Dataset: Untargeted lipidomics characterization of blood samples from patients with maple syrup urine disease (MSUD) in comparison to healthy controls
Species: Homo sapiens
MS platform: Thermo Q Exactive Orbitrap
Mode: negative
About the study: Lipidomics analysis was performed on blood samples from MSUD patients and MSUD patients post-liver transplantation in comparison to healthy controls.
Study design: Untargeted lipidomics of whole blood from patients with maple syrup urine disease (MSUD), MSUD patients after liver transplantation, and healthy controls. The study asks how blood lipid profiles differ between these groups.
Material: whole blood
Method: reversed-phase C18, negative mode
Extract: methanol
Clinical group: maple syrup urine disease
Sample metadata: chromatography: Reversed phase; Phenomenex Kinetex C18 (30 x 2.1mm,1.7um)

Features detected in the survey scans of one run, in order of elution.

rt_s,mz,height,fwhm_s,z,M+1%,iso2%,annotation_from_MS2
161,463.346,2.0e5,3,1,35,-,
161,812.509,1.9e5,13,1,48,-,
161,425.276,1.9e5,3,1,33,-,
161,200.133,1.8e5,3,-,-,-,
162,746.498,2.2e5,5,1,52,-,
162,874.582,2.5e5,6,1,58,-,
162,846.550,2.2e5,4,1,54,-,
162,359.296,2.1e5,2,-,-,-,
162,313.079,1.9e5,4,-,-,-,
163,309.280,2.1e6,3,1,21,-,
163,772.514,2.5e5,5,1,46,-,
164,417.322,1.3e6,3,1,27,4,
164,872.566,1.9e5,8,1,51,-,
165,468.239,6.2e5,4,2,44,-,
165,814.524,2.9e5,7,1,46,-,
165,456.239,2.9e5,4,2,50,-,
166,824.509,1.9e5,4,1,47,-,
166,826.525,3.4e5,7,1,51,-,
166,852.539,2.0e5,8,1,53,-,
167,397.332,8.3e5,3,1,26,3,
167,481.247,3.7e5,4,2,56,-,
168,297.280,4.5e5,4,1,20,-,
168,901.666,2.1e5,4,1,55,20,
168,798.529,2.5e5,11,1,51,25,
169,876.598,5.0e5,5,1,57,18,C44H84NO10P [M+CH3COO]-
169,940.481,2.6e5,3,2,111,-,
170,1141.091,1.2e6,2,1,34,6,
170,832.571,7.7e5,5,1,45,-,C44H83NO11P-
170,607.422,7.7e5,3,1,38,9,
170,830.556,5.4e5,6,1,46,-,
170,1144.065,4.7e5,2,1,28,-,
170,1241.052,2.5e5,2,1,45,-,
170,1127.075,2.3e5,2,1,26,-,
170,1167.701,3.1e5,3,1,74,31,
171,854.498,1.9e6,3,1,57,-,
171,757.916,9.2e5,3,2,83,-,
171,557.458,2.3e5,5,1,37,-,
171,856.570,2.1e5,7,1,44,-,
171,705.519,1.2e6,4,1,39,9,
172,830.498,2.2e6,3,1,54,-,C46H74NO10P [M-H]-
172,1151.706,1.7e6,3,1,62,26,
172,794.510,1.0e6,3,1,48,23,
172,375.294,4.1e5,16,1,24,-,
172,411.348,3.8e5,5,1,27,-,
173,482.255,2.7e6,4,2,53,-,
173,965.517,7.1e5,3,1,47,15,
173,329.288,6.5e5,15,1,23,-,
173,470.254,3.2e5,4,2,43,-,
173,731.535,1.8e6,3,1,41,10,
173,806.498,1.1e6,5,-,-,-,C44H74NO10P [M-H]-
173,856.511,5.0e5,6,-,-,-,
173,754.503,2.2e5,7,1,44,-,
173,641.592,1.9e5,2,1,49,-,
174,311.296,4.9e6,3,1,22,2,
174,679.317,9.0e5,3,1,38,-,
174,780.519,2.6e5,7,1,40,-,
174,834.585,2.5e5,7,1,45,13,
175,396.348,4.6e5,3,1,29,-,
175,389.309,6.0e6,16,1,25,3,
175,807.502,6.4e5,5,-,-,-,
175,337.311,5.1e5,4,1,22,-,
176,719.535,7.9e5,3,1,41,12,
176,857.519,3.8e6,3,1,55,-,
176,459.327,3.7e6,6,1,35,6,
176,833.518,3.5e6,3,-,-,-,PI 34:2; C43H79O13P [M-H]-
176,635.453,3.0e5,3,1,38,-,
177,832.514,2.5e6,4,-,-,-,
177,782.498,1.8e6,3,1,46,-,C42H74NO10P [M-H]-
177,758.498,7.0e5,4,1,41,-,C40H74NO10P [M-H]-
177,777.577,4.0e5,3,1,39,14,
177,693.450,3.9e5,4,1,48,-,
177,669.451,3.2e5,4,1,39,-,
177,519.390,2.1e5,12,-,-,-,
177,860.601,2.0e5,5,1,47,-,
177,883.535,2.0e6,3,1,54,-,PI 38:5; C47H81O13P [M-H]-
177,580.339,1.3e6,3,1,32,-,
177,425.364,7.1e5,4,1,30,4,
178,808.514,1.4e7,4,1,49,-,
178,859.532,1.3e6,4,1,43,-,
178,830.496,4.9e5,4,1,46,-,
178,745.551,3.1e5,4,1,50,-,
179,784.514,3.4e6,4,1,44,-,
179,1179.737,2.9e5,3,1,69,-,
179,449.295,2.6e5,13,1,32,11,
179,325.311,2.6e5,5,1,25,-,
179,775.561,2.1e5,3,1,43,-,
179,745.504,1.9e5,3,-,-,-,
179,645.450,3.9e5,3,1,33,-,PA 32:1; C35H67O8P [M-H]-
179,871.534,3.8e5,3,1,40,-,
179,1123.080,3.4e5,3,1,29,-,
179,461.363,2.4e5,3,1,37,-,
180,733.551,2.1e7,3,1,44,11,
180,719.466,1.1e6,3,1,42,-,
180,796.514,1.0e6,3,1,43,26,C43H76NO10P [M-H]-
180,659.512,8.2e5,3,-,-,-,
180,719.534,4.4e5,3,1,47,-,
180,892.601,4.0e5,3,-,-,-,
180,772.515,3.7e5,4,1,46,-,
180,735.503,2.6e5,3,-,-,-,
180,709.506,2.1e5,3,-,-,-,
